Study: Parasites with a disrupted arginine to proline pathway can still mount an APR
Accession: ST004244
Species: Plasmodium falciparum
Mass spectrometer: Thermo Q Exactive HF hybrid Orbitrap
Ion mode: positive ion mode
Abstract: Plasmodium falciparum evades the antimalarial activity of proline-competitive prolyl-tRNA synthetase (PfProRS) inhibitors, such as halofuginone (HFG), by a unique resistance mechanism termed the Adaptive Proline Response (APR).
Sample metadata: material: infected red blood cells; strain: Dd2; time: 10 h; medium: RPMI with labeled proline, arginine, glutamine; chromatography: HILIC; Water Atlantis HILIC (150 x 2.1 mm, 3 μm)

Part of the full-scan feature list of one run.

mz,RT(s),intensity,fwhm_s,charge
102.128,354,3.6e5,11,1
258.279,355,9.4e5,5,-
163.133,355,6.1e5,16,-
196.169,355,3.2e6,3,-
100.075,355,3.2e6,3,-
118.065,355,7.5e5,2,-
158.027,356,1.7e6,2,1
312.362,356,1.6e6,5,1
330.299,356,8.2e5,7,-
304.284,356,5.9e5,17,1
202.216,356,3.8e5,2,-
216.085,356,1.1e6,5,-
124.087,357,2.5e6,8,-
74.096,357,6.1e5,3,1
130.159,357,5.5e5,1,-
195.088,357,5.2e5,2,-
302.305,357,1.4e6,7,-
118.065,357,6.8e5,1,-
214.253,357,5.7e5,7,1
197.173,357,4.9e5,19,1
430.388,358,1.0e6,6,1
202.216,358,7.5e5,2,1
118.065,358,7.2e5,2,-
634.406,358,4.9e5,4,-
231.170,358,4.4e5,7,1
130.159,358,3.0e6,2,-
158.027,358,2.0e6,3,1
272.294,359,4.5e5,6,1
141.000,359,6.6e5,2,-
230.247,359,1.0e6,5,1
158.027,360,1.8e6,1,-
118.065,360,6.7e5,1,-
74.096,360,5.4e5,2,-
131.162,360,9.1e5,1,-
284.330,360,1.3e6,6,-
102.128,360,4.1e5,3,-
428.372,360,3.5e5,6,1
608.391,360,9.2e5,3,1
141.000,361,6.9e5,1,-
158.027,361,1.9e6,3,1
74.096,361,6.2e5,1,-
100.075,362,3.3e6,7,-
196.169,362,3.3e6,2,-
217.154,362,1.2e6,5,1
195.088,362,6.1e5,12,-
402.357,362,2.7e6,5,1
244.263,362,1.4e6,5,1
372.346,362,3.5e5,5,1
118.065,362,7.1e5,3,-
112.050,362,5.0e5,1,-
216.085,362,1.2e6,4,-
196.169,363,3.1e6,1,-
102.128,363,3.9e5,3,-
768.549,364,7.1e5,3,-
100.075,364,3.2e6,4,-
158.027,364,2.0e6,3,-
256.299,365,7.0e5,5,-
558.318,365,1.4e6,3,1
746.568,365,9.0e5,3,1
769.553,365,3.4e5,3,1
509.160,365,5.8e5,4,1
556.302,366,6.9e5,4,1
487.178,366,2.7e6,4,-
163.133,366,6.7e5,14,-
554.286,366,4.9e5,3,1
124.087,367,2.3e6,2,-
100.075,367,3.1e6,2,-
266.074,367,3.0e6,5,1
488.181,367,5.2e5,4,1
530.287,367,3.3e6,3,1
196.169,367,3.3e6,4,-
203.139,367,1.5e6,2,-
279.093,367,9.8e5,17,-
74.096,367,6.1e5,3,-
100.075,368,3.2e6,1,-
432.279,368,4.3e5,4,1
124.087,368,2.2e6,3,-
102.128,368,4.0e5,2,-
158.027,369,1.6e6,4,-
266.074,369,1.5e6,2,-
508.303,369,8.2e5,3,1
203.139,369,1.6e6,4,1
228.268,369,5.2e5,5,1
100.075,370,3.0e6,2,-
112.050,371,3.6e6,1,-
158.027,372,1.6e6,1,1
228.097,372,7.0e5,2,-
365.104,372,3.7e5,9,1
141.000,372,6.9e5,7,-
100.075,372,3.3e6,4,-
124.087,372,2.2e6,4,-
118.065,372,6.6e5,3,-
195.087,372,4.8e5,2,-
196.169,373,3.3e6,5,-
250.079,373,1.2e6,2,-
228.097,373,1.1e6,3,1
171.149,373,3.5e5,8,-
187.225,373,2.3e6,1,-
146.980,373,3.6e5,2,-
455.187,373,2.8e6,3,1
124.087,373,2.1e6,3,-
144.982,373,1.0e6,1,-
118.065,374,6.3e5,1,-
158.027,374,2.2e6,7,-
216.085,374,1.2e6,7,-
203.139,374,7.8e5,4,-
196.169,375,3.3e6,3,1
194.154,375,3.8e5,11,-
144.982,375,2.9e6,1,-
187.225,376,2.3e6,1,-
124.087,376,2.0e6,2,-
199.188,376,6.5e5,5,1
369.383,376,3.5e6,3,1
144.982,376,3.5e6,2,1
299.305,376,4.6e5,3,1
74.096,377,6.5e5,5,-
163.133,377,6.1e5,8,1
195.087,377,5.2e5,6,-
127.073,378,5.0e5,2,-
100.075,378,3.1e6,6,-
141.000,378,5.9e5,2,-
165.113,378,3.5e5,7,-
118.065,378,6.7e5,3,-
130.159,379,2.8e6,6,-
235.180,379,2.3e6,6,-
170.081,379,6.1e5,9,-
194.115,379,5.5e5,1,-
216.085,379,8.9e5,1,-
124.087,380,1.9e6,2,-
158.027,380,1.7e6,5,-
127.073,380,4.2e5,3,-
236.183,380,3.5e5,6,1
341.352,381,3.6e5,4,1
74.096,381,7.1e5,3,-
502.292,382,4.3e5,3,1
165.113,382,3.8e5,2,-
100.075,382,3.1e6,2,-
124.087,382,1.9e6,2,-
102.128,382,5.2e5,14,-
196.169,383,3.1e6,3,-
187.225,383,2.0e6,1,-
236.114,383,6.8e5,20,-
100.075,383,3.2e6,10,1
216.085,384,1.0e6,4,-
165.113,384,5.2e5,2,-
74.096,384,6.8e5,2,-
118.065,384,6.4e5,3,-
141.000,384,6.4e5,12,-
130.159,384,1.6e6,6,-
112.050,385,3.5e5,3,-
251.175,385,3.7e5,5,-
163.133,386,6.2e5,11,-
196.169,386,3.2e6,6,-
74.096,386,6.5e5,1,-
195.088,386,5.0e5,2,-
124.087,386,2.1e6,3,-
146.980,386,6.9e5,1,-
194.115,387,6.8e5,17,-
74.096,387,6.9e5,2,-
146.980,387,6.5e5,2,-
195.088,388,4.7e5,3,-
172.133,388,4.9e5,20,-
203.052,388,1.5e6,5,1
143.118,389,6.1e5,5,-
101.071,390,3.6e5,5,-
293.084,390,8.3e5,9,-
196.169,390,3.0e6,1,-
130.159,390,1.3e6,2,-
279.093,390,8.2e5,2,-
118.065,390,6.1e5,7,-
74.096,391,7.4e5,1,-
163.133,391,6.4e5,3,-
102.128,391,6.2e5,9,-
195.088,391,4.5e5,3,-
116.107,391,3.6e5,2,-
124.087,392,3.4e6,8,-
196.169,392,3.2e6,1,-
385.378,392,2.8e6,4,1
143.118,392,6.8e5,3,-
158.027,393,1.9e6,6,-
141.000,393,6.3e5,3,-
165.113,393,1.4e6,16,-
156.138,393,4.7e5,9,-
116.107,393,4.5e5,2,-
196.169,394,3.4e6,4,-
100.075,394,3.2e6,3,-
143.118,394,8.0e5,2,1
163.133,394,6.5e5,2,-
194.154,394,3.6e5,26,-
124.087,395,3.6e6,2,-
158.027,395,1.8e6,5,-
163.133,395,6.1e5,1,-
216.085,395,9.9e5,7,-
118.065,395,5.9e5,1,-
146.980,395,5.5e5,4,-
171.149,395,5.1e5,18,-
195.088,395,4.6e5,2,-
199.188,396,6.0e5,4,-
100.112,396,5.4e5,4,1
143.118,396,8.1e5,2,-
